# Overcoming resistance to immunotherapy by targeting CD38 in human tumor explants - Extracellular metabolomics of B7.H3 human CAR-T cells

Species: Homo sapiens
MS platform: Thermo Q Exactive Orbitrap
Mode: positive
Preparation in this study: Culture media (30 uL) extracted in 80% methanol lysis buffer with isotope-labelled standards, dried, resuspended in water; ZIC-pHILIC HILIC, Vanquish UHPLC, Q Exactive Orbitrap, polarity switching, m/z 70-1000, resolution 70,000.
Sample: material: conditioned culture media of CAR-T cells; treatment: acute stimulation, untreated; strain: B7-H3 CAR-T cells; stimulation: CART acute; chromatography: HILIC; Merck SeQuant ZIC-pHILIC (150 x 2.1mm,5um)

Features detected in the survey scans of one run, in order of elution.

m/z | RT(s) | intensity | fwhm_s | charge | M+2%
130.958 | 1052 | 3.1e6 | 6 | - | -
234.077 | 1052 | 1.5e6 | 19 | 1 | -
83.060 | 1052 | 1.2e6 | 11 | - | -
105.042 | 1052 | 8.4e5 | 6 | - | -
250.892 | 1052 | 2.9e5 | 22 | - | -
128.946 | 1053 | 1.2e6 | 13 | - | -
212.033 | 1053 | 6.6e5 | 16 | - | -
168.939 | 1054 | 4.0e5 | 7 | - | -
128.970 | 1055 | 8.5e5 | 23 | - | -
286.928 | 1055 | 3.5e5 | 13 | - | -
290.884 | 1055 | 2.6e5 | 21 | - | -
292.876 | 1056 | 4.2e5 | 24 | - | -
234.930 | 1057 | 1.6e6 | 14 | - | -
593.832 | 1057 | 1.0e6 | 23 | - | -
527.887 | 1057 | 7.2e5 | 8 | - | -
907.778 | 1057 | 6.8e5 | 26 | - | -
897.756 | 1057 | 6.1e5 | 25 | - | -
739.313 | 1057 | 4.8e5 | 24 | - | -
497.856 | 1057 | 4.5e5 | 11 | - | -
128.941 | 1057 | 4.4e5 | 9 | - | -
822.742 | 1057 | 4.1e5 | 9 | - | -
802.817 | 1057 | 3.8e5 | 6 | - | -
877.748 | 1058 | 7.2e5 | 16 | - | -
572.852 | 1058 | 7.0e5 | 26 | - | -
168.953 | 1058 | 5.6e5 | 10 | - | -
781.304 | 1058 | 4.9e5 | 22 | - | -
210.943 | 1058 | 2.8e5 | 11 | - | -
105.042 | 1061 | 1.9e6 | 25 | - | -
908.748 | 1061 | 6.0e5 | 9 | - | -
976.666 | 1061 | 3.7e5 | 11 | - | -
896.787 | 1061 | 3.7e5 | 15 | - | -
70.315 | 1061 | 2.6e5 | 26 | - | -
242.284 | 1062 | 2.8e6 | 27 | - | -
742.758 | 1062 | 2.8e6 | 24 | 1 | -
844.775 | 1062 | 2.8e6 | 23 | - | -
769.812 | 1062 | 1.8e6 | 22 | - | -
571.851 | 1062 | 1.5e6 | 9 | - | -
425.868 | 1062 | 1.4e6 | 29 | - | -
771.784 | 1062 | 1.2e6 | 8 | - | -
729.795 | 1062 | 1.2e6 | 11 | - | -
842.803 | 1062 | 1.1e6 | 19 | - | -
656.802 | 1062 | 1.1e6 | 10 | - | -
554.815 | 1062 | 1.1e6 | 26 | - | -
466.842 | 1062 | 1.0e6 | 19 | - | -
739.814 | 1062 | 9.0e5 | 14 | - | -
426.869 | 1062 | 8.5e5 | 27 | - | -
751.774 | 1062 | 7.5e5 | 23 | - | -
793.765 | 1062 | 7.1e5 | 19 | - | -
572.806 | 1062 | 6.9e5 | 22 | - | -
168.953 | 1062 | 5.5e5 | 13 | - | -
357.909 | 1062 | 4.9e5 | 26 | - | -
814.277 | 1062 | 4.3e5 | 10 | - | -
634.850 | 1062 | 3.9e5 | 32 | - | -
528.888 | 1062 | 3.6e5 | 11 | - | -
801.313 | 1062 | 2.9e5 | 8 | - | -
88.978 | 1062 | 2.8e5 | 18 | - | -
699.769 | 1062 | 2.7e5 | 7 | - | -
928.759 | 1063 | 2.4e6 | 24 | - | -
875.776 | 1063 | 2.1e6 | 19 | - | -
833.786 | 1063 | 1.9e6 | 22 | - | -
853.794 | 1063 | 1.8e6 | 23 | - | -
696.820 | 1063 | 1.8e6 | 21 | - | -
718.802 | 1063 | 1.5e6 | 16 | - | -
749.802 | 1063 | 1.5e6 | 21 | - | -
707.811 | 1063 | 1.5e6 | 22 | - | -
866.758 | 1063 | 1.4e6 | 6 | - | -
932.704 | 1063 | 1.4e6 | 14 | - | -
634.820 | 1063 | 1.3e6 | 17 | - | -
954.685 | 1063 | 1.2e6 | 23 | - | -
948.767 | 1063 | 1.1e6 | 10 | - | -
917.767 | 1063 | 1.1e6 | 23 | - | -
625.788 | 1063 | 1.0e6 | 18 | - | -
526.832 | 1063 | 9.9e5 | 15 | - | -
888.740 | 1063 | 8.8e5 | 13 | 1 | -
824.765 | 1063 | 6.6e5 | 15 | - | -
678.771 | 1063 | 6.3e5 | 17 | - | -
761.795 | 1063 | 5.7e5 | 18 | - | -
835.757 | 1063 | 5.7e5 | 18 | - | -
504.850 | 1063 | 5.6e5 | 15 | - | -
770.313 | 1063 | 4.7e5 | 21 | - | -
750.303 | 1063 | 4.4e5 | 22 | - | -
846.746 | 1063 | 4.2e5 | 10 | - | -
939.749 | 1063 | 3.6e5 | 10 | - | -
302.905 | 1063 | 3.5e5 | 24 | - | -
528.856 | 1063 | 3.2e5 | 10 | - | -
86.974 | 1063 | 2.6e5 | 18 | - | -
780.803 | 1064 | 2.1e6 | 21 | 1 | -
403.886 | 1064 | 1.5e6 | 27 | - | -
234.908 | 1064 | 1.2e6 | 31 | - | -
541.820 | 1064 | 1.1e6 | 26 | - | -
643.838 | 1064 | 1.1e6 | 16 | - | -
404.887 | 1064 | 1.0e6 | 18 | - | -
667.793 | 1064 | 1.0e6 | 19 | - | -
169.980 | 1064 | 9.5e5 | 14 | - | -
674.838 | 1064 | 9.4e5 | 23 | - | -
812.304 | 1064 | 5.5e5 | 16 | - | -
827.742 | 1064 | 4.0e5 | 18 | - | -
811.803 | 1065 | 2.0e6 | 22 | - | -
274.926 | 1065 | 1.4e6 | 32 | - | -
727.821 | 1065 | 1.4e6 | 22 | - | -
128.913 | 1065 | 1.4e6 | 9 | - | -
802.784 | 1065 | 1.4e6 | 17 | - | -
685.829 | 1065 | 1.4e6 | 23 | - | -
813.776 | 1065 | 1.1e6 | 13 | - | -
866.726 | 1065 | 9.7e5 | 25 | - | -
128.937 | 1065 | 8.7e5 | 13 | - | -
740.784 | 1065 | 7.9e5 | 17 | - | -
243.288 | 1065 | 6.7e5 | 18 | - | -
959.757 | 1065 | 4.8e5 | 13 | - | -
297.922 | 1065 | 4.7e5 | 27 | - | -
186.957 | 1065 | 4.6e5 | 30 | - | -
423.880 | 1065 | 4.4e5 | 11 | - | -
969.779 | 1065 | 4.1e5 | 25 | - | -
907.279 | 1065 | 4.0e5 | 16 | - | -
72.758 | 1065 | 3.7e5 | 17 | - | -
84.964 | 1065 | 3.6e5 | 30 | - | -
70.316 | 1065 | 3.4e5 | 26 | - | -
79.647 | 1065 | 3.4e5 | 26 | - | -
75.200 | 1065 | 3.2e5 | 27 | - | -
73.196 | 1065 | 3.1e5 | 24 | - | -
972.723 | 1065 | 2.9e5 | 11 | - | -
82.089 | 1065 | 2.6e5 | 23 | - | -
382.879 | 1066 | 1.9e6 | 27 | - | -
791.794 | 1066 | 1.6e6 | 23 | - | -
895.786 | 1066 | 1.6e6 | 18 | - | -
319.903 | 1066 | 1.6e6 | 24 | - | -
274.936 | 1066 | 1.5e6 | 22 | - | -
950.739 | 1066 | 1.2e6 | 17 | - | -
855.766 | 1066 | 1.0e6 | 16 | - | -
711.756 | 1066 | 9.3e5 | 14 | - | -
870.702 | 1066 | 8.9e5 | 22 | - | -
539.848 | 1066 | 8.4e5 | 19 | - | -
594.805 | 1066 | 7.9e5 | 24 | - | -
519.839 | 1066 | 7.6e5 | 19 | - | -
709.784 | 1066 | 6.5e5 | 30 | - | -
645.811 | 1066 | 6.3e5 | 18 | - | -
854.294 | 1066 | 6.2e5 | 23 | - | -
435.855 | 1066 | 5.9e5 | 16 | - | -
594.833 | 1066 | 5.8e5 | 23 | - | -
815.748 | 1066 | 5.1e5 | 21 | - | -
823.295 | 1066 | 4.7e5 | 24 | - | -
442.875 | 1066 | 4.5e5 | 24 | - | -
845.777 | 1066 | 4.4e5 | 9 | - | -
979.766 | 1066 | 4.2e5 | 16 | - | -
381.904 | 1066 | 3.7e5 | 32 | - | -
740.815 | 1066 | 3.7e5 | 24 | - | -
75.201 | 1066 | 3.3e5 | 25 | - | -
77.642 | 1066 | 3.1e5 | 14 | - | -
275.029 | 1066 | 2.8e5 | 9 | - | -
128.960 | 1068 | 3.2e6 | 21 | - | -
665.821 | 1068 | 1.9e6 | 10 | - | -
553.815 | 1068 | 1.8e6 | 24 | - | -
274.895 | 1068 | 1.6e6 | 31 | - | -
623.829 | 1068 | 1.2e6 | 25 | - | -
499.829 | 1068 | 1.1e6 | 21 | - | -
488.843 | 1068 | 1.1e6 | 23 | - | -
274.923 | 1068 | 1.0e6 | 29 | - | -
561.829 | 1068 | 1.0e6 | 16 | - | -
317.916 | 1068 | 8.5e5 | 15 | - | -
104.008 | 1068 | 5.7e5 | 23 | - | -
721.778 | 1068 | 5.6e5 | 17 | 1 | -
817.720 | 1068 | 5.1e5 | 19 | - | -
583.811 | 1068 | 4.8e5 | 25 | - | -
762.765 | 1068 | 4.8e5 | 22 | - | -
235.015 | 1068 | 4.7e5 | 21 | - | -
824.800 | 1068 | 3.8e5 | 9 | - | -
765.741 | 1068 | 3.6e5 | 23 | - | -
77.643 | 1068 | 3.4e5 | 10 | - | -
826.740 | 1069 | 3.0e6 | 23 | - | -
698.766 | 1069 | 3.0e6 | 25 | - | -
342.886 | 1069 | 2.5e6 | 26 | - | -
464.859 | 1069 | 1.9e6 | 26 | - | -
234.905 | 1069 | 1.7e6 | 31 | - | -
581.839 | 1069 | 1.3e6 | 21 | - | -
937.776 | 1069 | 1.2e6 | 15 | - | -
910.723 | 1069 | 1.1e6 | 22 | - | -
990.758 | 1069 | 9.7e5 | 25 | - | -
886.765 | 1069 | 9.1e5 | 13 | - | -
862.811 | 1069 | 8.4e5 | 24 | - | -
659.778 | 1069 | 8.2e5 | 17 | 1 | -
531.833 | 1069 | 7.2e5 | 29 | - | -
848.719 | 1069 | 7.1e5 | 16 | - | -
801.815 | 1069 | 7.1e5 | 27 | - | -
102.974 | 1069 | 6.7e5 | 26 | - | -
550.838 | 1069 | 6.3e5 | 23 | - | -
784.738 | 1069 | 6.0e5 | 14 | - | -
834.286 | 1069 | 5.8e5 | 19 | - | -
248.931 | 1069 | 4.9e5 | 27 | - | -
510.852 | 1069 | 4.7e5 | 27 | - | -
532.834 | 1069 | 4.3e5 | 27 | - | -
822.745 | 1069 | 4.3e5 | 17 | - | -
559.856 | 1069 | 3.2e5 | 13 | - | -
381.878 | 1070 | 3.1e6 | 27 | - | -
694.848 | 1070 | 3.1e6 | 27 | 1 | -
447.850 | 1070 | 3.0e6 | 26 | - | -
128.915 | 1070 | 1.8e6 | 19 | - | -
758.820 | 1070 | 1.3e6 | 16 | - | -
601.848 | 1070 | 1.2e6 | 15 | - | -
603.821 | 1070 | 1.1e6 | 7 | - | -
605.793 | 1070 | 1.0e6 | 24 | - | -
717.833 | 1070 | 9.7e5 | 25 | - | -
128.964 | 1070 | 6.8e5 | 21 | - | -
488.869 | 1070 | 6.8e5 | 26 | - | -
638.797 | 1070 | 5.6e5 | 18 | - | -
442.901 | 1070 | 5.0e5 | 29 | - | -
728.322 | 1070 | 4.9e5 | 22 | - | -
865.286 | 1070 | 4.9e5 | 14 | - | -
234.821 | 1070 | 4.5e5 | 29 | - | -
274.788 | 1070 | 4.4e5 | 24 | - | -
70.754 | 1070 | 4.3e5 | 24 | - | -
854.796 | 1070 | 3.5e5 | 17 | - | -
72.757 | 1070 | 3.5e5 | 25 | - | -
73.196 | 1070 | 3.3e5 | 24 | - | -
938.279 | 1070 | 2.8e5 | 9 | - | -
762.797 | 1070 | 2.6e5 | 10 | - | -
610.865 | 1071 | 2.8e6 | 26 | - | -
864.785 | 1071 | 2.0e6 | 21 | - | -
448.851 | 1071 | 1.7e6 | 26 | - | -
612.838 | 1071 | 1.1e6 | 22 | - | -
466.887 | 1071 | 5.4e5 | 23 | - | -
837.721 | 1071 | 4.9e5 | 19 | - | -
908.783 | 1071 | 3.8e5 | 10 | - | -
477.847 | 1071 | 3.8e5 | 22 | - | -
70.753 | 1071 | 3.2e5 | 24 | - | -
590.856 | 1071 | 3.0e5 | 13 | - | -
968.777 | 1072 | 2.8e6 | 24 | - | -
778.830 | 1072 | 2.1e6 | 24 | - | -
128.993 | 1072 | 1.7e6 | 13 | - | -
687.802 | 1072 | 1.1e6 | 19 | - | -
170.950 | 1072 | 8.3e5 | 31 | - | -
292.921 | 1072 | 7.9e5 | 25 | - | -
946.793 | 1072 | 7.8e5 | 23 | - | -
783.778 | 1072 | 7.5e5 | 23 | - | -
926.785 | 1072 | 6.5e5 | 13 | - | -
731.753 | 1072 | 4.6e5 | 17 | - | -
142.967 | 1072 | 3.8e5 | 31 | - | -
421.871 | 1072 | 3.5e5 | 13 | - | -
91.421 | 1072 | 2.9e5 | 24 | - | -
88.978 | 1072 | 2.8e5 | 13 | - | -
91.420 | 1072 | 2.8e5 | 22 | - | -
486.891 | 1072 | 2.7e5 | 14 | - | -
169.950 | 1073 | 1.1e6 | 33 | - | -
128.963 | 1073 | 9.7e5 | 27 | - | -
487.869 | 1073 | 9.6e5 | 26 | - | -
465.887 | 1073 | 7.4e5 | 26 | - | -
718.833 | 1073 | 4.6e5 | 27 | - | -
700.797 | 1073 | 4.2e5 | 26 | - | -
235.012 | 1073 | 3.8e5 | 16 | - | -
360.897 | 1073 | 3.3e5 | 31 | - | -
79.646 | 1073 | 2.8e5 | 25 | - | -
358.918 | 1074 | 1.2e6 | 31 | - | -
509.851 | 1074 | 1.0e6 | 25 | - | -
106.972 | 1074 | 9.3e5 | 27 | - | -
128.938 | 1074 | 8.0e5 | 8 | - | -
340.860 | 1074 | 7.9e5 | 6 | - | -
128.970 | 1074 | 7.6e5 | 16 | - | -
320.904 | 1074 | 6.8e5 | 29 | - | -
274.890 | 1074 | 5.9e5 | 9 | - | -
528.888 | 1074 | 3.9e5 | 14 | - | -
168.938 | 1076 | 4.2e5 | 7 | - | -
209.973 | 1076 | 4.1e5 | 29 | - | -
128.916 | 1078 | 1.1e6 | 15 | - | -
128.949 | 1079 | 3.1e6 | 11 | - | -
235.014 | 1079 | 3.0e5 | 9 | - | -
820.731 | 1080 | 3.1e5 | 10 | - | -
78.956 | 1082 | 2.7e6 | 6 | - | -
798.749 | 1082 | 5.1e5 | 10 | - | -
780.712 | 1082 | 3.9e5 | 9 | - | -
568.785 | 1084 | 2.7e6 | 7 | 1 | 10
524.821 | 1084 | 1.4e6 | 9 | - | -
670.804 | 1084 | 1.3e6 | 7 | - | -
648.822 | 1084 | 1.1e6 | 8 | - | -
732.804 | 1084 | 1.0e6 | 7 | - | -
692.785 | 1084 | 9.6e5 | 10 | - | -
630.785 | 1084 | 8.5e5 | 9 | - | -
652.767 | 1084 | 8.1e5 | 7 | - | -
436.841 | 1084 | 7.7e5 | 8 | - | -
816.786 | 1084 | 7.2e5 | 8 | - | -
714.766 | 1084 | 6.7e5 | 10 | - | -
838.767 | 1084 | 6.0e5 | 9 | - | -
900.767 | 1084 | 4.9e5 | 8 | - | -
776.766 | 1084 | 4.6e5 | 8 | - | -
922.750 | 1084 | 4.1e5 | 7 | - | -
758.730 | 1084 | 3.3e5 | 5 | - | -
502.813 | 1085 | 2.7e6 | 8 | 1 | -
502.839 | 1085 | 1.7e6 | 9 | - | -
480.857 | 1085 | 1.6e6 | 10 | - | -
546.804 | 1085 | 1.3e6 | 7 | - | -
586.822 | 1085 | 1.2e6 | 8 | - | -
608.777 | 1085 | 9.8e5 | 10 | - | -
564.839 | 1085 | 9.3e5 | 9 | - | -
374.867 | 1085 | 9.1e5 | 9 | - | -
674.748 | 1085 | 8.3e5 | 10 | - | -
754.785 | 1085 | 7.0e5 | 9 | - | -
736.749 | 1085 | 4.8e5 | 9 | - | -
710.821 | 1085 | 4.0e5 | 9 | - | -
418.857 | 1086 | 3.0e6 | 10 | - | -
440.838 | 1086 | 2.7e6 | 9 | - | -
224.913 | 1086 | 2.7e6 | 12 | - | -
268.902 | 1086 | 2.2e6 | 12 | - | -
312.892 | 1086 | 1.4e6 | 12 | - | -
330.877 | 1086 | 1.4e6 | 10 | - | -
584.759 | 1086 | 1.3e6 | 9 | - | -
542.858 | 1086 | 1.2e6 | 11 | - | -
608.803 | 1086 | 1.0e6 | 13 | - | -
228.910 | 1086 | 8.5e5 | 12 | - | -
144.923 | 1086 | 7.2e5 | 5 | - | -
562.777 | 1086 | 7.2e5 | 10 | - | -
624.750 | 1086 | 5.2e5 | 9 | - | -
690.722 | 1086 | 4.8e5 | 8 | - | -
140.972 | 1086 | 4.3e5 | 24 | - | -
752.722 | 1086 | 2.8e5 | 8 | - | -
854.741 | 1086 | 2.7e5 | 8 | - | -
478.795 | 1087 | 2.9e6 | 9 | 1 | 15
456.813 | 1087 | 1.5e6 | 9 | - | -
518.787 | 1087 | 1.3e6 | 9 | - | -
144.934 | 1087 | 1.1e6 | 13 | - | -
540.795 | 1087 | 7.7e5 | 9 | - | -
558.831 | 1087 | 7.3e5 | 10 | - | -
144.932 | 1087 | 7.3e5 | 12 | - | -
646.759 | 1087 | 6.9e5 | 8 | - | -
602.795 | 1087 | 6.8e5 | 9 | - | -
624.776 | 1087 | 6.8e5 | 9 | - | -
686.777 | 1087 | 5.7e5 | 10 | - | -
664.795 | 1087 | 5.5e5 | 10 | - | -
708.759 | 1087 | 5.4e5 | 8 | - | -
668.741 | 1087 | 5.0e5 | 7 | - | -
730.742 | 1087 | 4.7e5 | 7 | - | -
770.759 | 1087 | 4.5e5 | 9 | - | -
832.760 | 1087 | 3.9e5 | 6 | - | -
748.776 | 1087 | 3.9e5 | 13 | - | -
724.733 | 1087 | 3.6e5 | 7 | - | -
452.816 | 1087 | 3.1e5 | 8 | - | -
814.724 | 1087 | 2.8e5 | 9 | - | -
746.716 | 1088 | 2.6e5 | 7 | - | -
684.714 | 1088 | 2.6e5 | 8 | - | -
118.086 | 1089 | 2.0e6 | 10 | - | -
518.813 | 1089 | 8.8e5 | 10 | - | -
534.761 | 1089 | 7.5e5 | 8 | - | -
600.733 | 1089 | 6.8e5 | 8 | - | -
580.814 | 1089 | 6.6e5 | 9 | - | -
578.751 | 1089 | 4.3e5 | 8 | - | -
350.848 | 1091 | 2.4e6 | 10 | - | -
494.769 | 1091 | 1.7e6 | 10 | - | -
434.831 | 1091 | 1.6e6 | 9 | - | -
202.892 | 1091 | 9.9e5 | 14 | - | -
496.831 | 1091 | 9.5e5 | 9 | - | -
472.787 | 1091 | 8.6e5 | 12 | - | -
80.954 | 1091 | 8.2e5 | 17 | - | -
162.076 | 1091 | 8.0e5 | 119 | - | -
284.876 | 1091 | 7.0e5 | 14 | - | -
240.886 | 1091 | 6.1e5 | 13 | - | -
412.848 | 1091 | 5.6e5 | 10 | - | -
430.795 | 1091 | 4.9e5 | 12 | - | -
702.752 | 1091 | 4.8e5 | 8 | - | -
534.787 | 1091 | 4.7e5 | 10 | - | -
618.769 | 1091 | 4.4e5 | 8 | - | -
147.076 | 1091 | 4.0e5 | 5 | - | -
556.769 | 1091 | 3.7e5 | 13 | - | -
662.733 | 1091 | 3.7e5 | 9 | - | -
680.768 | 1091 | 3.6e5 | 10 | - | -
346.851 | 1091 | 3.5e5 | 10 | - | -
640.750 | 1091 | 3.5e5 | 12 | - | -
496.767 | 1091 | 3.2e5 | 10 | - | -
352.846 | 1091 | 3.1e5 | 9 | - | -
170.081 | 1091 | 2.9e5 | 6 | - | -
388.804 | 1092 | 3.1e6 | 13 | 1 | 22
428.797 | 1092 | 2.1e6 | 12 | - | -
366.822 | 1092 | 1.1e6 | 13 | - | -
444.771 | 1092 | 8.9e5 | 14 | - | -
450.805 | 1092 | 8.1e5 | 12 | - | -
328.866 | 1092 | 7.8e5 | 15 | - | -
574.806 | 1092 | 5.9e5 | 12 | - | -
512.805 | 1092 | 5.5e5 | 13 | - | -
428.821 | 1092 | 5.1e5 | 10 | - | -
244.884 | 1092 | 4.7e5 | 13 | - | -
596.787 | 1092 | 4.0e5 | 12 | - | -
144.935 | 1092 | 3.6e5 | 8 | - | -
164.898 | 1092 | 3.4e5 | 14 | - | -
550.736 | 1092 | 3.1e5 | 13 | - | -
616.706 | 1092 | 3.1e5 | 13 | - | -
718.725 | 1092 | 3.0e5 | 10 | - | -
528.780 | 1092 | 2.8e5 | 10 | - | -
510.743 | 1093 | 8.2e5 | 13 | - | -
344.840 | 1093 | 3.8e5 | 15 | - | -
488.761 | 1093 | 3.5e5 | 12 | - | -
612.761 | 1093 | 3.1e5 | 10 | - | -
406.776 | 1093 | 2.9e5 | 15 | - | -
160.909 | 1094 | 3.9e5 | 11 | - | -
162.905 | 1094 | 3.4e5 | 16 | - | -
216.868 | 1095 | 2.1e6 | 14 | - | -
404.778 | 1095 | 1.1e6 | 15 | - | -
218.866 | 1095 | 5.0e5 | 14 | - | -
466.779 | 1095 | 4.1e5 | 15 | - | -
340.804 | 1095 | 4.0e5 | 15 | - | -
446.769 | 1095 | 2.7e5 | 12 | - | -
550.760 | 1095 | 2.6e5 | 10 | - | -
512.741 | 1095 | 2.6e5 | 13 | - | -
734.699 | 1095 | 2.6e5 | 10 | - | -
298.814 | 1096 | 2.1e6 | 14 | - | -
